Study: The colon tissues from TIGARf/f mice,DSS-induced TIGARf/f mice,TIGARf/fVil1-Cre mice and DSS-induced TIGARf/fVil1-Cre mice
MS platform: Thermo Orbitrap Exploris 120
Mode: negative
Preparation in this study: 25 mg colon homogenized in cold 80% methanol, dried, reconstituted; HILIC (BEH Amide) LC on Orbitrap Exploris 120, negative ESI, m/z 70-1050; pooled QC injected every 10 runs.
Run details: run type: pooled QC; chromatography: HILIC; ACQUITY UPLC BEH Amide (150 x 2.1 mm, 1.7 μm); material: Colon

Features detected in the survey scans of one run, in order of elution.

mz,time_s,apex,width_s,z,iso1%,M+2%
94.9806,644,2.1e5,5,-,-,-
143.9915,645,4.3e5,3,-,-,-
83.0251,645,1.4e5,42,-,-,-
143.9914,646,4.2e5,1,-,-,-
93.0207,646,1.9e5,4,-,-,-
89.0244,647,2.1e5,2,-,-,-
94.9806,648,2.1e5,3,-,-,-
116.9286,649,3.4e5,5,-,-,-
89.0244,650,2.2e5,5,-,-,-
112.9858,650,6.2e5,1,-,-,-
78.9590,652,2.3e5,11,-,-,-
94.9806,653,2.1e5,7,-,-,-
143.9915,654,4.2e5,3,-,-,-
143.9914,655,4.3e5,2,-,-,-
118.9926,655,2.0e5,9,-,-,-
116.9286,658,3.3e5,4,-,-,-
89.0244,658,2.3e5,7,-,-,-
94.9806,660,2.3e5,5,-,-,-
78.9590,661,2.4e5,9,-,-,-
116.9286,662,3.4e5,3,-,-,-
112.9856,662,7.1e5,6,-,-,-
143.9915,663,4.4e5,10,-,-,-
94.9806,663,2.2e5,2,-,-,-
78.9590,664,2.5e5,2,-,-,-
89.0244,665,2.2e5,3,-,-,-
112.9857,667,6.8e5,1,-,-,-
89.0244,667,2.4e5,2,-,-,-
118.9926,667,2.2e5,10,-,-,-
116.9286,669,3.6e5,6,-,-,-
94.9806,669,2.3e5,5,-,-,-
84.9907,669,1.5e5,14,-,-,-
143.9915,670,4.1e5,4,-,-,-
89.0244,670,2.2e5,2,-,-,-
94.9806,671,2.3e5,3,-,-,-
84.9906,671,1.5e5,1,-,-,-
118.9926,671,2.1e5,4,-,-,-
116.9286,671,3.6e5,4,-,-,-
112.9856,672,7.0e5,6,-,-,-
85.0043,672,4.9e5,22,1,2,-
93.0207,673,1.8e5,26,-,-,-
143.9915,673,4.0e5,4,-,-,-
84.9906,673,1.5e5,7,-,-,-
116.9285,673,3.5e5,1,-,-,-
96.9696,674,3.6e5,96,-,-,-
94.9806,674,2.2e5,5,-,-,-
116.9286,675,3.6e5,3,-,-,-
93.0207,675,1.8e5,7,-,-,-
78.9590,675,2.5e5,20,-,-,-
112.9856,675,7.2e5,4,-,-,-
143.9915,675,4.2e5,3,-,-,-
89.0244,676,2.3e5,1,-,-,-
112.9856,677,7.4e5,2,-,-,-
116.9286,677,3.6e5,3,-,-,-
112.9856,678,7.2e5,1,-,-,-
143.9915,678,3.9e5,8,-,-,-
112.9856,679,7.2e5,2,1,3,-
118.9926,679,2.4e5,10,-,-,-
94.9806,682,2.3e5,5,-,-,-
89.0244,682,2.4e5,7,1,4,-
84.9906,683,1.5e5,2,-,-,-
112.9856,683,7.6e5,3,-,-,-
313.9310,683,2.2e5,119,-,-,-
166.9837,684,3.8e5,90,-,-,-
119.0170,685,4.2e5,245,-,-,-
93.0206,685,1.7e5,3,-,-,-
143.9914,686,3.7e5,1,-,-,-
89.0244,686,2.2e5,2,-,-,-
112.9856,686,8.2e5,4,-,-,-
94.9806,686,2.6e5,3,-,-,-
93.0206,687,1.7e5,3,-,-,-
116.9286,687,4.8e5,11,-,-,-
143.9914,687,3.7e5,1,-,-,-
89.0244,688,2.1e5,1,-,-,-
84.9907,688,1.5e5,13,-,-,-
112.9856,688,8.5e5,5,-,-,-
118.9926,688,2.3e5,3,-,-,-
223.0284,688,2.7e5,9,-,-,-
89.0244,689,2.0e5,18,-,-,-
143.9915,689,3.9e5,2,-,-,-
94.9806,689,2.8e5,4,-,-,-
223.0200,690,1.5e5,224,-,-,-
118.9926,691,2.2e5,2,-,-,-
85.0043,692,4.4e5,10,-,-,-
116.9286,692,4.3e5,2,-,-,-
94.9806,693,2.7e5,8,-,-,-
112.9856,693,7.7e5,3,-,-,-
417.3217,693,2.0e5,3,1,23,-
116.9286,695,3.7e5,14,-,-,-
116.9725,695,1.5e5,45,-,-,-
143.9915,695,4.2e5,7,-,-,-
112.9856,696,8.1e5,5,-,-,-
118.9926,696,2.1e5,7,-,-,-
119.9470,697,1.7e5,8,-,-,-
119.9470,698,1.7e5,1,-,-,-
143.9915,699,4.7e5,4,-,-,-
94.9806,699,2.6e5,4,-,-,-
73.0295,700,1.7e5,24,-,-,-
116.9725,700,1.7e5,4,-,-,-
143.9915,701,4.2e5,1,-,-,-
118.9926,701,1.9e5,21,-,-,-
93.0207,702,1.8e5,20,-,-,-
143.9915,702,4.1e5,3,-,-,-
85.0043,703,4.0e5,3,-,-,-
119.9470,703,1.9e5,4,-,-,-
116.9725,704,1.6e5,4,-,-,-
94.9806,705,2.9e5,4,-,-,-
85.0043,705,4.1e5,8,-,-,-
116.9725,705,1.7e5,3,-,-,-
143.9915,706,4.0e5,7,-,-,-
73.0295,708,1.5e5,5,-,-,-
116.9731,708,1.5e5,2,-,-,-
94.9806,709,2.8e5,3,-,-,-
73.0295,710,1.5e5,1,-,-,-
246.9812,710,1.9e5,32,-,-,-
101.0608,711,1.5e5,3,-,-,-
85.0043,712,3.5e5,2,-,-,-
143.9915,713,3.3e5,10,-,-,-
94.9806,713,3.2e5,4,-,-,-
328.9843,713,1.5e5,35,-,-,-
101.0608,713,1.5e5,5,-,-,-
613.4625,714,4.8e5,4,1,45,12
85.0043,714,4.3e5,2,-,-,-
116.9286,715,3.8e5,11,-,-,-
94.9806,716,3.5e5,3,-,-,-
94.9806,717,3.5e5,1,-,-,-
73.0295,720,1.7e5,6,-,-,-
101.0608,720,1.7e5,4,-,-,-
116.9286,723,4.4e5,7,-,-,-
655.5518,724,1.6e5,4,1,45,14
85.0043,724,5.3e5,14,-,-,-
93.0207,726,1.9e5,20,-,-,-
116.9286,727,4.6e5,2,-,-,-
243.8993,728,3.0e5,29,-,-,-
85.0043,730,4.0e5,2,-,-,-
116.9286,730,5.1e5,3,-,-,-
73.0295,731,2.0e5,11,-,-,-
85.0043,734,4.8e5,5,-,-,-
120.0316,734,3.2e5,4,-,-,-
101.0608,734,2.2e5,12,-,-,-
73.0295,735,2.3e5,5,-,-,-
93.0207,736,2.0e5,10,-,-,-
85.0043,737,4.1e5,3,-,-,-
384.9709,738,1.2e6,92,-,-,-
242.9853,738,2.7e5,87,-,-,-
76.9700,738,1.9e5,25,-,-,-
212.0751,739,4.3e5,87,-,-,-
116.9286,739,6.0e5,6,-,-,-
85.0043,739,5.8e5,5,-,-,-
168.9894,740,8.5e5,99,-,-,-
120.0316,741,3.2e5,5,-,-,-
101.0608,741,2.4e5,7,-,-,-
374.8793,743,2.0e5,24,-,-,-
116.9286,743,7.4e5,4,-,-,-
161.9136,744,1.9e5,20,-,-,-
73.0295,744,3.4e5,9,-,-,-
85.0043,745,5.0e5,2,-,-,-
119.9470,746,3.6e5,43,-,-,-
672.8052,748,1.8e5,14,-,-,-
176.9837,749,1.9e5,48,-,-,-
101.0608,749,2.7e5,10,-,-,-
182.9641,749,2.5e5,28,-,-,-
316.9208,749,3.4e5,21,-,-,-
334.9385,750,6.8e5,35,-,-,-
234.9214,750,5.6e5,41,-,-,-
156.9441,750,1.5e5,27,-,-,-
76.9700,751,7.4e5,20,-,-,-
434.8609,751,2.2e5,38,-,-,-
502.8500,751,3.1e5,18,-,-,-
294.8880,751,2.7e5,31,-,-,-
85.0043,751,9.5e5,5,-,-,-
231.9435,751,8.4e5,25,-,-,-
254.9066,751,5.7e5,52,-,-,-
401.8982,751,5.7e5,19,-,-,-
293.8910,751,4.0e5,33,-,-,-
417.8722,751,3.0e5,18,-,-,-
571.8538,751,3.0e5,16,-,-,-
135.0200,751,1.6e5,75,-,-,-
198.9907,751,1.4e5,33,-,-,-
356.9201,752,1.8e5,35,-,-,-
196.9943,752,1.3e6,43,-,-,-
221.0307,752,4.8e5,35,-,-,-
257.9602,752,4.6e5,30,-,-,-
486.8760,752,3.8e5,18,-,-,-
587.8278,752,2.8e5,16,-,-,-
392.8503,752,2.6e5,26,-,-,-
310.9020,752,4.0e5,31,-,-,-
314.8734,752,3.1e5,49,-,-,-
374.8940,753,4.4e5,55,-,-,-
258.9577,753,3.7e5,30,-,-,-
278.9432,753,2.5e5,39,-,-,-
197.9934,753,1.6e5,20,-,-,-
280.9974,753,1.6e5,26,-,-,-
85.0043,753,6.9e5,2,-,-,-
274.9716,753,2.8e5,24,-,-,-
398.9305,753,2.7e5,49,1,27,-
166.9838,753,2.1e5,27,-,-,-
233.9242,754,7.7e5,32,1,11,10
338.9635,754,5.8e5,49,1,19,-
299.0080,754,5.2e5,27,-,-,-
155.0018,754,2.3e5,48,-,-,-
173.9575,754,2.1e5,33,-,-,-
174.9543,754,2.0e5,40,-,-,-
362.9999,754,1.8e5,36,-,-,-
178.9837,754,3.8e5,37,-,-,-
315.9273,754,1.5e5,41,-,-,-
155.9470,754,2.1e5,28,-,-,-
85.0043,755,8.2e5,4,-,-,-
416.8866,755,1.8e5,32,-,-,-
335.9381,755,1.7e5,31,-,-,-
332.8840,757,2.1e5,44,-,-,-
73.0295,758,6.2e5,14,-,-,-
85.0043,759,1.1e6,5,-,-,-
73.0295,760,6.7e5,2,-,-,-
83.0251,762,1.4e5,48,-,-,-
101.0608,762,3.4e5,19,-,-,-
85.0043,763,9.2e5,8,-,-,-
73.0295,763,9.2e5,3,-,-,-
206.1631,764,2.3e5,60,-,-,-
435.3589,764,4.7e5,46,-,-,-
201.0201,764,1.6e5,47,-,-,-
407.3275,766,3.3e5,47,1,30,-
399.2173,766,1.9e5,47,1,38,-
277.1445,767,3.9e5,96,-,-,-
76.9700,768,5.4e5,3,-,-,-
236.1054,768,2.0e5,46,-,-,-
73.0295,769,1.3e6,6,-,-,-
230.0241,770,1.4e5,52,-,-,-
76.9700,770,5.1e5,4,-,-,-
85.0043,771,1.0e6,4,-,-,-
397.2235,771,2.4e5,139,-,-,-
312.1720,772,3.8e5,68,-,-,-
120.0316,773,3.7e5,56,-,-,-
255.1239,773,2.3e5,46,-,-,-
101.0608,773,3.2e5,4,-,-,-
85.0043,773,7.7e5,2,-,-,-
117.9287,774,5.0e5,34,1,9,-
276.0296,774,3.5e5,69,-,-,-
326.1877,775,6.4e5,152,-,-,-
85.0043,775,9.8e5,2,-,-,-
337.3113,775,2.5e5,49,-,-,-
171.1027,775,2.2e5,39,-,-,-
146.9261,776,2.3e5,45,-,-,-
115.0765,776,1.8e5,43,-,-,-
85.0043,777,1.1e6,2,-,-,-
337.2057,777,2.6e5,49,-,-,-
194.0571,777,1.5e5,59,-,-,-
94.9806,778,1.2e6,5,-,-,-
101.0608,778,3.5e5,14,-,-,-
257.1394,778,2.2e5,58,-,-,-
349.2048,778,1.5e5,42,-,-,-
256.2363,778,8.0e5,68,-,-,-
85.0043,778,6.7e5,1,-,-,-
327.1801,778,1.5e5,46,-,-,-
166.0622,778,2.3e5,85,-,-,-
269.2486,778,1.8e5,44,-,-,-
381.2307,779,2.3e5,44,-,-,-
248.0800,779,2.4e5,31,-,-,-
76.9700,780,3.8e5,5,-,-,-
279.2330,781,1.7e5,38,-,-,-
157.1234,781,5.1e5,44,-,-,-
174.9067,781,1.4e5,44,-,-,-
239.1280,783,1.8e5,89,-,-,-
273.1344,783,1.5e5,51,-,-,-
94.9806,783,1.1e6,3,-,-,-
227.2017,783,4.5e5,49,-,-,-
171.1390,783,2.0e5,45,-,-,-
85.0043,783,9.2e5,1,-,-,-
241.2173,783,1.9e5,43,-,-,-
78.9189,785,2.8e5,114,-,-,-
94.9806,785,1.1e6,2,-,-,-
340.2021,785,5.5e5,152,-,-,-
379.2961,785,2.5e5,47,-,-,-
438.9230,786,1.7e5,55,-,-,-
353.1995,786,2.3e5,48,-,-,-
111.0200,787,2.5e5,68,-,-,-
143.1078,787,1.2e6,46,-,-,-
94.9806,787,1.1e6,2,-,-,-
209.1547,787,6.6e5,150,-,-,-
199.1703,788,4.0e5,45,-,-,-
85.0043,788,8.7e5,7,-,-,-
284.2676,790,4.4e5,53,-,-,-
74.0328,790,1.5e5,18,-,-,-
309.1741,791,3.3e5,78,-,-,-
155.0325,791,2.0e5,17,-,-,-
94.9806,791,9.9e5,4,-,-,-
101.0608,792,3.2e5,29,-,-,-
320.2208,793,1.7e5,24,-,-,-
186.1136,793,2.7e5,1,-,-,-
115.0401,793,1.7e5,2,-,-,-
360.9454,793,2.9e5,67,-,-,-
396.8761,793,2.9e5,56,-,-,-
414.8867,793,1.9e5,41,-,-,-
314.9278,794,8.8e5,60,-,-,-
124.0016,794,4.2e5,10,-,-,-
336.9098,794,8.2e5,42,1,15,11
254.9610,794,2.5e5,82,-,-,-
396.9305,794,1.9e5,18,-,-,-
418.9126,794,3.3e5,18,-,-,-
358.8910,794,2.8e5,16,-,-,-
456.8428,794,1.8e5,53,1,42,25
358.9455,794,5.2e5,57,-,-,-
496.8357,794,1.4e5,8,1,26,-
114.9341,795,3.0e5,92,-,-,-
440.9488,795,2.5e5,49,-,-,-
442.9487,795,1.5e5,34,-,-,-
117.9287,795,6.4e5,6,-,-,-
85.0043,796,1.1e6,10,-,-,-
124.0016,796,3.8e5,1,-,-,-
276.9430,796,3.7e5,46,-,-,-
117.9287,797,6.4e5,2,-,-,-
73.0295,798,5.8e5,3,-,-,-
124.0016,798,3.8e5,5,-,-,-
119.0170,800,6.0e5,3,-,-,-
73.0295,800,5.1e5,54,-,-,-
244.8971,800,4.6e5,17,-,-,-
119.0170,801,5.7e5,3,-,-,-
198.9043,802,3.7e5,15,-,-,-
374.9183,803,1.7e5,59,-,-,-
120.0316,804,3.6e5,34,-,-,-
119.0170,805,5.9e5,3,-,-,-
124.0016,806,3.1e5,42,-,-,-
119.0170,807,5.9e5,3,-,-,-
117.9287,808,5.9e5,5,-,-,-
117.9287,812,5.8e5,5,-,-,-
119.9470,818,3.2e5,12,-,-,-
119.9470,820,3.3e5,2,-,-,-
119.0170,823,5.9e5,3,-,-,-
117.9287,823,5.7e5,3,-,-,-
117.9287,825,5.6e5,4,-,-,-
117.9287,828,5.8e5,4,-,-,-
119.9470,829,3.6e5,9,-,-,-
119.0170,831,5.0e5,1,-,-,-
119.9470,836,4.1e5,4,-,-,-
119.0170,838,5.2e5,5,-,-,-
117.9287,838,5.9e5,9,-,-,-
119.9470,840,4.2e5,3,-,-,-
117.9287,840,5.5e5,1,-,-,-
116.9725,840,3.2e5,93,-,-,-
117.9287,842,5.2e5,1,-,-,-
117.9287,844,5.7e5,3,-,-,-
119.9470,846,3.9e5,5,-,-,-
119.0170,847,5.2e5,8,-,-,-
134.8652,847,1.5e5,95,-,-,-
117.9287,849,5.8e5,7,-,-,-
119.9470,851,4.0e5,5,-,-,-
117.9287,854,5.8e5,4,-,-,-
119.9470,856,4.3e5,11,-,-,-
117.9287,857,5.9e5,2,-,-,-
117.9288,859,5.8e5,2,-,-,-
119.0170,860,5.2e5,8,-,-,-
117.9287,866,6.0e5,4,-,-,-
119.9470,867,4.1e5,5,-,-,-
117.9287,870,6.1e5,2,-,-,-
119.9470,870,4.1e5,3,-,-,-
73.0295,870,3.5e5,31,-,-,-
119.9470,871,4.1e5,3,-,-,-
117.9287,877,5.8e5,2,-,-,-
119.9470,877,4.5e5,16,-,-,-
119.0170,880,5.1e5,7,-,-,-
117.9287,881,6.2e5,3,-,-,-
117.9287,883,5.7e5,3,-,-,-
85.0043,885,1.2e6,8,-,-,-
119.0170,889,4.6e5,3,-,-,-
117.9287,891,6.2e5,2,-,-,-
85.0043,892,1.2e6,5,-,-,-
119.9470,893,4.2e5,5,-,-,-
117.9287,895,6.0e5,2,-,-,-
117.9287,897,6.3e5,3,-,-,-
119.9470,898,4.2e5,5,-,-,-
